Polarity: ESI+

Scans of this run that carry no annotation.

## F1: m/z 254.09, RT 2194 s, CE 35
m/e | I
--- | ---
103.07 | 6
129.12 | 9
130.15 | 6
148.02 | 4
151.11 | 100
152.26 | 56
153.24 | 3
154.94 | 2
180.27 | 3
184.23 | 2
186.26 | 5
195.32 | 2
197.43 | 4
208.32 | 2
226.11 | 15
238.22 | 18
239.21 | 23

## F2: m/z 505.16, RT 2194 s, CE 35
m/e | I
--- | ---
169.36 | 3
219.37 | 2
253.12 | 100
307.99 | 2
329.11 | 87
340.11 | 3
343.26 | 3
347.42 | 6
349.39 | 5
371.48 | 12
413.56 | 5
417.15 | 5
438.88 | 12
463.97 | 5
469.43 | 9
487.47 | 40

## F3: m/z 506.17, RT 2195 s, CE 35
m/e | I
--- | ---
147.25 | 3
182.25 | 2
253.07 | 19
254.14 | 27
263.15 | 100
263.78 | 8
275.23 | 2
289.01 | 4
293.25 | 7
307.25 | 8
330.23 | 3
348.96 | 4
354.02 | 3
358.36 | 3
425.54 | 6
446.26 | 3
496.96 | 3

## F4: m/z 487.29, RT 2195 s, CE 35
m/e | I
--- | ---
147.16 | 14
213.07 | 15
224.99 | 12
233.45 | 10
250.99 | 10
307.32 | 28
314.35 | 32
315.14 | 19
319.31 | 24
323.40 | 14
324.49 | 29
325.17 | 40
347.68 | 15
354.97 | 26
367.18 | 19
375.27 | 30
378.21 | 17
387.49 | 11
394.19 | 34
398.28 | 17
406.64 | 45
415.19 | 26
427.18 | 19
431.11 | 10
441.15 | 43
450.93 | 12
469.19 | 100
470.45 | 15

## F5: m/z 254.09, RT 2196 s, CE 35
m/e | I
--- | ---
77.42 | 3
103.23 | 4
129.36 | 9
130.32 | 4
135.42 | 3
146.30 | 3
151.15 | 100
152.12 | 60
153.01 | 3
155.00 | 3
168.21 | 6
169.19 | 5
170.52 | 3
180.28 | 5
182.36 | 3
197.24 | 3
225.10 | 5
226.22 | 2
238.03 | 6
239.05 | 20

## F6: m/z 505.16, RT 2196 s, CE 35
m/e | I
--- | ---
208.19 | 3
249.64 | 6
253.12 | 84
279.45 | 5
296.33 | 3
329.06 | 100
333.94 | 7
369.90 | 2
389.30 | 4
394.83 | 4
407.09 | 2
431.55 | 6
444.40 | 4
459.37 | 4
486.77 | 5
487.44 | 10
488.09 | 3
490.08 | 4

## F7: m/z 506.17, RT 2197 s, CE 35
m/e | I
--- | ---
147.08 | 2
182.20 | 3
253.02 | 47
254.11 | 65
263.26 | 100
290.11 | 2
308.47 | 2
309.56 | 4
324.28 | 3
330.05 | 6
375.75 | 2
380.51 | 2
381.71 | 3
390.53 | 3
416.71 | 3
425.15 | 9
432.40 | 2
488.39 | 4
497.32 | 5

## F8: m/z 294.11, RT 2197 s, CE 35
m/e | I
--- | ---
86.39 | 6
151.33 | 3
176.24 | 4
191.02 | 2
192.05 | 2
210.53 | 5
220.96 | 3
223.95 | 5
236.58 | 9
249.01 | 100
250.21 | 3
252.51 | 4
253.16 | 2
258.42 | 7
273.04 | 15
274.07 | 7
276.17 | 25
277.01 | 4
278.54 | 3

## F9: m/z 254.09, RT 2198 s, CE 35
m/e | I
--- | ---
129.20 | 7
130.15 | 12
151.12 | 100
152.13 | 74
153.08 | 2
167.28 | 3
168.41 | 6
180.12 | 6
181.09 | 3
183.33 | 7
185.13 | 6
187.23 | 3
197.19 | 6
198.39 | 9
212.09 | 3
225.08 | 4
226.32 | 7
235.27 | 2
238.09 | 10
239.24 | 13
240.20 | 9

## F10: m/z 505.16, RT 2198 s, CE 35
m/e | I
--- | ---
153.36 | 3
193.13 | 3
215.54 | 3
229.23 | 4
253.18 | 100
273.99 | 2
299.99 | 8
305.05 | 3
316.93 | 4
329.18 | 82
344.98 | 8
347.01 | 3
388.84 | 7
403.30 | 2
407.46 | 3
432.99 | 10
470.52 | 3
473.36 | 6
486.97 | 4

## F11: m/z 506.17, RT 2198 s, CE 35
m/e | I
--- | ---
147.28 | 2
148.94 | 4
184.06 | 9
186.35 | 2
253.14 | 41
254.23 | 29
263.21 | 100
263.90 | 20
289.23 | 2
293.23 | 4
307.25 | 13
311.65 | 4
326.00 | 3
328.51 | 4
335.04 | 4
349.05 | 7
379.40 | 10
408.87 | 3
435.22 | 3
446.18 | 4
447.31 | 4
456.61 | 4
478.36 | 12
483.35 | 10
488.09 | 4

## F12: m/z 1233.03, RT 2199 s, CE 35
m/e | I
--- | ---
478.11 | 9
700.63 | 61
702.12 | 14
718.41 | 17
793.64 | 24
865.28 | 10
876.45 | 6
892.35 | 28
911.75 | 100
919.31 | 26
964.61 | 17
994.22 | 13
1070.93 | 43
1086.56 | 26
1087.59 | 18
1092.60 | 56
1165.74 | 31
1201.32 | 16
1211.99 | 12
1214.63 | 15
1216.20 | 36
